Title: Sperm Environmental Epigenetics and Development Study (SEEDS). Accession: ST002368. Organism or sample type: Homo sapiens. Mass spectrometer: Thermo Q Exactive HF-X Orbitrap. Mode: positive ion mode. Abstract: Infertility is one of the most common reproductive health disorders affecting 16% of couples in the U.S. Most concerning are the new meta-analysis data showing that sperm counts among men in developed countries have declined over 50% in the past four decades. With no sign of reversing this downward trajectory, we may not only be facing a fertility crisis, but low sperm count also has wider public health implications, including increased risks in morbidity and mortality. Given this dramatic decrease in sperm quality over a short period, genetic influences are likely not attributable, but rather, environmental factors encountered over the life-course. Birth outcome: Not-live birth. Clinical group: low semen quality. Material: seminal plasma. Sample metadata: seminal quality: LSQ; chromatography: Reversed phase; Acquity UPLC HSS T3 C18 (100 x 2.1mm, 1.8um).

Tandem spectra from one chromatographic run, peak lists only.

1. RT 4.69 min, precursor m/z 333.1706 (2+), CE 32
70.065 20
72.081 47
74.060 26
84.045 31
84.081 27
86.096 24
110.072 32
112.087 11
129.102 16
132.103 15
156.077 18
203.105 15
254.634 11
270.048 11
311.176 100
311.677 29
315.649 14
338.209 12
400.200 15
449.227 13
468.266 24
599.365 39

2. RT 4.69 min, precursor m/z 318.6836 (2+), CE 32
70.065 7
72.081 8
84.044 10
85.028 13
86.097 23
110.071 33
120.081 100
146.059 7
156.079 22
175.120 16
176.109 13
188.068 13
202.086 12
220.074 9
227.089 54
229.097 17
274.188 44
301.125 14
302.103 36
318.685 17
389.214 14
490.263 12

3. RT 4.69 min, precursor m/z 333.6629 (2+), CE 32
72.081 57
74.060 56
84.045 37
84.081 23
86.097 57
107.050 15
110.071 31
129.103 25
141.099 20
175.120 17
185.096 17
254.616 47
268.614 20
269.225 19
285.122 22
311.175 100
311.673 35
338.206 24
426.245 23
436.233 19
468.273 37
599.363 36

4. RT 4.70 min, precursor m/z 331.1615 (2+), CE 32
70.065 10
72.081 39
84.045 44
86.096 14
102.055 26
110.071 12
112.086 11
127.087 10
130.050 11
141.103 11
157.108 8
169.098 18
183.113 47
186.124 100
214.119 44
235.583 10
285.113 11
303.124 32
304.144 9
367.207 18
397.181 10
496.249 10

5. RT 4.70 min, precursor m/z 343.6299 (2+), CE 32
85.028 4
86.096 19
87.055 21
88.040 8
110.072 4
130.066 4
141.103 6
156.101 4
159.092 2
183.113 6
184.098 2
201.123 100
202.127 5
228.135 2
229.118 26
253.093 2
305.595 4

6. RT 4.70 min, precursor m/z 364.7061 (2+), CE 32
56.506 16
70.065 100
72.081 17
84.045 45
84.081 42
86.096 61
110.072 77
130.050 17
136.048 46
178.548 15
184.098 15
187.109 94
187.141 15
205.096 20
218.577 16
223.106 27
264.133 24
265.881 16
302.798 17
334.834 19
542.279 32

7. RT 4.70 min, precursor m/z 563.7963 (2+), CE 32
84.044 93
84.081 88
87.055 22
101.071 20
106.050 99
110.071 66
129.102 100
141.102 30
167.082 14
169.097 13
185.092 20
187.071 15
199.072 22
212.102 22
217.082 29
226.156 15
260.124 79
554.260 14
563.797 65
678.326 26
678.659 15
867.470 23

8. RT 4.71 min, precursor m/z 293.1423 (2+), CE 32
70.065 25
83.060 11
84.044 27
110.071 77
120.081 100
166.062 14
186.092 17
207.125 14
213.098 51
223.084 21
230.129 25
231.112 79
232.117 10
232.624 48
233.124 16
235.119 34
246.622 17
247.118 9
258.124 16
284.138 59
284.636 24
310.151 44

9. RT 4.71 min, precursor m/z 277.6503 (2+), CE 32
56.050 14
70.065 15
74.060 88
84.045 35
85.028 53
86.031 25
110.071 100
116.070 40
120.081 22
161.092 18
166.087 11
218.112 9
218.869 9
231.114 10
235.118 17
235.172 11
245.028 15
251.152 28
253.129 12
320.171 16
338.183 26
453.243 21

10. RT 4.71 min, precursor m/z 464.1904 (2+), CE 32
70.065 79
72.081 33
84.044 59
84.081 25
86.096 100
101.071 27
102.055 21
110.071 59
129.103 34
136.076 27
226.103 13
342.153 15
399.671 14
405.652 24
414.659 23
425.866 54
426.203 16
455.185 62
455.685 18
464.185 69
638.299 50
638.793 21

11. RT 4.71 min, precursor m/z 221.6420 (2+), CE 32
70.065 61
84.960 18
86.097 27
104.107 8
116.071 100
126.055 17
138.053 28
144.067 8
155.082 9
161.962 6
168.065 12
172.109 6
186.076 8
197.103 85
198.106 7
204.087 7
204.125 6
214.130 78
215.132 7
299.218 21
302.791 8
327.214 10

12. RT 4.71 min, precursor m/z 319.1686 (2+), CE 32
70.065 5
72.081 5
84.044 3
86.096 8
110.071 15
120.081 100
121.084 5
156.079 8
158.092 5
175.119 15
176.107 12
188.070 6
202.088 4
218.868 4
221.130 10
229.094 7
274.187 43
275.190 4
301.124 7
302.101 12
389.212 11
490.266 11
